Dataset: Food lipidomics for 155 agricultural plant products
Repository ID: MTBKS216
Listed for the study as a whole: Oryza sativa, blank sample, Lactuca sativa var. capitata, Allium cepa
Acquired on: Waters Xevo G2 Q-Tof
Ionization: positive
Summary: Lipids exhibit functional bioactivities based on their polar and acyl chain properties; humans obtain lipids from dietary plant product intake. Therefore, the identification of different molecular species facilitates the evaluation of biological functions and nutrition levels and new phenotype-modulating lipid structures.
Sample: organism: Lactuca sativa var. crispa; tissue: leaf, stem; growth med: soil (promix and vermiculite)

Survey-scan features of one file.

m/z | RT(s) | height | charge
830.695 | 423 | 3.2e2 | -
139.124 | 423 | 3.1e2 | -
942.653 | 424 | 1.6e3 | -
873.574 | 424 | 9.4e2 | -
893.526 | 424 | 7.3e2 | -
782.584 | 424 | 6.7e2 | -
177.163 | 424 | 5.7e2 | -
786.570 | 424 | 4.2e2 | -
548.546 | 424 | 4.0e2 | -
1440.988 | 424 | 3.2e2 | -
691.513 | 425 | 9.9e2 | -
1010.821 | 425 | 9.9e2 | -
889.774 | 425 | 8.9e2 | -
169.130 | 425 | 4.4e2 | -
1054.864 | 425 | 3.8e2 | -
1038.865 | 425 | 3.2e2 | -
638.619 | 425 | 7.3e2 | -
868.685 | 425 | 6.8e2 | -
536.536 | 425 | 6.8e2 | -
896.716 | 425 | 4.4e2 | -
895.518 | 425 | 4.1e2 | -
710.478 | 425 | 3.2e2 | -
183.153 | 425 | 2.8e2 | -
637.604 | 426 | 1.7e3 | -
676.657 | 426 | 9.1e2 | -
552.574 | 426 | 7.1e2 | -
757.558 | 426 | 5.4e2 | -
1462.939 | 426 | 5.1e2 | -
549.531 | 426 | 4.8e2 | -
578.580 | 426 | 4.1e2 | -
895.549 | 426 | 3.9e2 | -
842.685 | 426 | 3.4e2 | -
535.543 | 426 | 1.6e3 | -
888.758 | 426 | 1.6e3 | -
1466.990 | 426 | 1.4e3 | 1
817.603 | 426 | 1.1e3 | -
898.728 | 426 | 9.2e2 | -
699.591 | 426 | 8.5e2 | -
882.698 | 426 | 7.4e2 | -
689.495 | 426 | 5.5e2 | -
873.662 | 426 | 5.4e2 | -
840.701 | 426 | 5.1e2 | -
1469.988 | 426 | 3.9e2 | -
856.715 | 426 | 3.8e2 | -
781.555 | 426 | 3.2e2 | -
827.686 | 426 | 3.0e2 | -
902.521 | 427 | 1.3e3 | -
840.685 | 427 | 1.0e3 | -
873.580 | 427 | 9.8e2 | -
826.660 | 427 | 6.1e2 | -
756.563 | 427 | 5.3e2 | -
713.491 | 427 | 5.3e2 | -
198.089 | 427 | 5.1e2 | -
929.754 | 427 | 4.7e2 | -
713.554 | 427 | 4.5e2 | -
673.483 | 427 | 4.5e2 | -
655.632 | 427 | 4.0e2 | -
893.573 | 427 | 4.0e2 | -
869.676 | 427 | 3.8e2 | -
908.533 | 427 | 3.6e2 | -
633.616 | 428 | 1.2e3 | -
634.627 | 428 | 7.7e2 | -
894.540 | 428 | 6.9e2 | -
900.772 | 428 | 6.8e2 | -
844.594 | 428 | 5.7e2 | -
884.688 | 428 | 3.6e2 | -
581.462 | 428 | 3.6e2 | -
651.640 | 428 | 3.3e2 | -
978.769 | 429 | 4.9e2 | -
1448.966 | 429 | 4.8e2 | 1
753.630 | 429 | 4.8e2 | -
745.668 | 429 | 4.1e2 | -
717.519 | 429 | 2.8e2 | -
960.765 | 430 | 1.5e3 | 1
629.589 | 430 | 1.4e3 | 1
1020.826 | 431 | 8.4e2 | -
870.692 | 431 | 7.6e2 | -
715.524 | 431 | 4.2e2 | -
948.780 | 431 | 3.7e2 | -
873.553 | 432 | 7.6e2 | -
946.747 | 432 | 6.2e2 | -
1081.865 | 432 | 3.5e2 | -
759.551 | 432 | 3.3e2 | -
853.705 | 432 | 1.6e3 | -
919.730 | 432 | 9.9e2 | -
1006.820 | 432 | 8.2e2 | -
752.669 | 432 | 4.8e2 | -
894.530 | 432 | 4.4e2 | -
129.101 | 432 | 3.6e2 | -
943.739 | 432 | 3.5e2 | -
766.615 | 432 | 3.4e2 | -
945.741 | 432 | 3.2e2 | -
1464.010 | 432 | 3.1e2 | -
692.522 | 432 | 3.0e2 | -
147.931 | 433 | 1.1e3 | -
893.543 | 433 | 8.2e2 | -
716.509 | 433 | 6.6e2 | -
904.720 | 433 | 6.0e2 | -
628.635 | 433 | 3.1e2 | -
1464.956 | 433 | 5.9e2 | -
783.562 | 433 | 4.8e2 | -
622.607 | 433 | 4.1e2 | -
915.529 | 433 | 3.3e2 | -
901.030 | 434 | 5.7e2 | -
1449.993 | 434 | 5.5e2 | -
782.555 | 434 | 4.6e2 | -
880.728 | 434 | 3.9e2 | -
690.517 | 435 | 9.5e2 | -
870.683 | 435 | 8.3e2 | -
842.709 | 435 | 3.8e2 | -
786.578 | 435 | 3.4e2 | -
391.280 | 436 | 9.6e2 | -
697.482 | 436 | 4.8e2 | -
575.492 | 436 | 4.6e2 | -
1463.976 | 436 | 3.2e2 | -
190.960 | 437 | 8.8e2 | -
698.661 | 437 | 6.7e2 | -
988.296 | 437 | 6.0e2 | -
169.138 | 437 | 4.6e2 | -
914.763 | 438 | 4.8e2 | -
916.562 | 438 | 2.8e2 | -
581.571 | 440 | 9.3e2 | -
894.546 | 440 | 7.1e2 | -
111.094 | 440 | 6.0e2 | -
747.605 | 440 | 4.3e2 | -
781.546 | 440 | 3.9e2 | -
696.471 | 440 | 3.3e2 | -
873.577 | 441 | 6.2e2 | -
982.807 | 441 | 4.3e2 | -
844.598 | 441 | 3.0e2 | -
908.756 | 442 | 1.4e3 | 1
580.574 | 442 | 1.2e3 | -
629.593 | 442 | 1.0e3 | -
759.569 | 442 | 5.9e2 | -
869.738 | 442 | 4.8e2 | -
758.541 | 442 | 4.5e2 | -
782.577 | 442 | 4.4e2 | -
1038.875 | 442 | 9.0e2 | -
170.132 | 442 | 7.2e2 | -
149.021 | 442 | 5.9e2 | -
757.548 | 442 | 3.6e2 | -
784.549 | 443 | 5.7e2 | -
902.777 | 444 | 8.2e2 | -
922.320 | 444 | 4.4e2 | -
695.458 | 444 | 3.9e2 | -
199.168 | 444 | 3.7e2 | -
592.613 | 444 | 2.9e2 | -
915.790 | 444 | 1.6e3 | -
1467.012 | 444 | 8.0e2 | -
756.545 | 444 | 5.5e2 | -
921.303 | 444 | 5.3e2 | -
846.712 | 444 | 4.5e2 | -
895.552 | 444 | 3.3e2 | 1
915.676 | 444 | 2.8e2 | -
906.743 | 446 | 1.4e3 | -
907.753 | 446 | 1.4e3 | -
715.508 | 446 | 9.3e2 | -
983.608 | 446 | 8.2e2 | -
1024.820 | 446 | 8.0e2 | -
940.795 | 446 | 5.9e2 | -
948.798 | 446 | 4.9e2 | -
1462.944 | 446 | 4.6e2 | -
899.728 | 446 | 3.8e2 | -
844.611 | 446 | 3.6e2 | -
906.792 | 446 | 3.5e2 | -
539.459 | 447 | 1.2e3 | -
945.756 | 447 | 9.5e2 | -
948.762 | 447 | 8.8e2 | -
595.448 | 447 | 8.1e2 | -
756.703 | 447 | 8.1e2 | -
147.933 | 447 | 7.7e2 | -
391.341 | 447 | 5.3e2 | -
892.532 | 447 | 4.9e2 | -
1010.856 | 447 | 4.8e2 | -
903.769 | 447 | 4.5e2 | -
895.507 | 447 | 4.3e2 | -
937.798 | 447 | 3.0e2 | -
547.545 | 449 | 1.1e3 | -
666.645 | 449 | 9.9e2 | -
921.740 | 449 | 7.2e2 | -
665.624 | 449 | 4.2e2 | -
780.564 | 449 | 4.0e2 | -
599.498 | 449 | 3.8e2 | -
872.560 | 450 | 1.4e3 | 1
534.421 | 450 | 9.7e2 | -
947.762 | 450 | 5.5e2 | -
665.641 | 451 | 1.3e3 | -
704.620 | 451 | 1.2e3 | -
682.647 | 451 | 1.1e3 | -
149.024 | 451 | 1.0e3 | -
872.631 | 451 | 8.2e2 | -
766.661 | 451 | 4.0e2 | -
706.658 | 451 | 3.7e2 | -
583.449 | 451 | 3.5e2 | -
783.665 | 451 | 3.5e2 | -
688.510 | 451 | 3.2e2 | -
682.666 | 451 | 1.1e3 | 1
766.694 | 451 | 1.1e3 | -
782.640 | 451 | 1.0e3 | -
883.750 | 451 | 8.0e2 | -
